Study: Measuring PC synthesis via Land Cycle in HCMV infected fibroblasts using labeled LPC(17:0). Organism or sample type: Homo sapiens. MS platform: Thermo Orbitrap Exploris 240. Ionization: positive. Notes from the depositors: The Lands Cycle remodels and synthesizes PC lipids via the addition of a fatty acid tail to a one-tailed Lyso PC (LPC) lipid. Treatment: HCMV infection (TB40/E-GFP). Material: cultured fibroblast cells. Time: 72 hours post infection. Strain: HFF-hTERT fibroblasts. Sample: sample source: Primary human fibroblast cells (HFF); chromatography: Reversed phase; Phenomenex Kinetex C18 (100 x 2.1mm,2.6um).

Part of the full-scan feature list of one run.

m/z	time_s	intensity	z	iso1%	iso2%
660.3531	372	5.1e4	-	-	-
865.4953	373	4.0e5	1	51	14
821.5315	373	3.7e5	1	47	19
831.4986	373	3.2e5	1	58	-
826.5430	373	2.4e5	1	45	-
385.2737	373	2.2e5	1	19	-
809.5166	373	1.8e5	1	43	-
803.5212	373	1.6e5	1	43	-
679.5978	373	1.2e5	1	40	-
933.4823	373	8.7e4	1	61	-
507.3655	373	4.1e5	-	-	-
549.4876	373	4.0e5	1	39	-
762.5642	373	1.3e5	1	47	-
853.4800	373	1.0e5	1	64	-
226.2529	373	8.3e4	-	-	-
523.3395	373	5.9e4	-	-	-
676.4907	374	5.8e5	1	41	7
775.5667	374	1.3e5	-	-	-
442.3008	374	1.1e5	-	-	-
843.6655	374	1.0e5	1	53	-
795.5142	374	8.7e4	-	-	-
796.5174	374	7.6e4	-	-	-
340.2926	374	7.6e4	-	-	-
342.2718	374	5.0e4	-	-	-
1181.7509	375	3.4e5	1	78	30
1040.6716	375	3.4e5	1	63	21
1203.7331	375	1.7e5	1	87	-
1062.6535	375	1.7e5	1	65	26
819.5139	375	5.1e4	-	-	-
814.5585	376	8.2e4	1	67	-
504.4166	376	4.9e4	-	-	-
520.4359	377	5.2e5	1	36	7
441.2975	377	3.9e5	-	-	-
716.2287	377	2.5e5	1	49	39
664.4909	377	2.4e5	1	43	-
717.5536	377	2.0e5	1	38	-
508.3689	377	1.2e5	-	-	-
721.5851	377	8.5e4	1	41	-
566.4178	377	6.9e4	-	-	-
664.5356	377	6.3e4	-	-	-
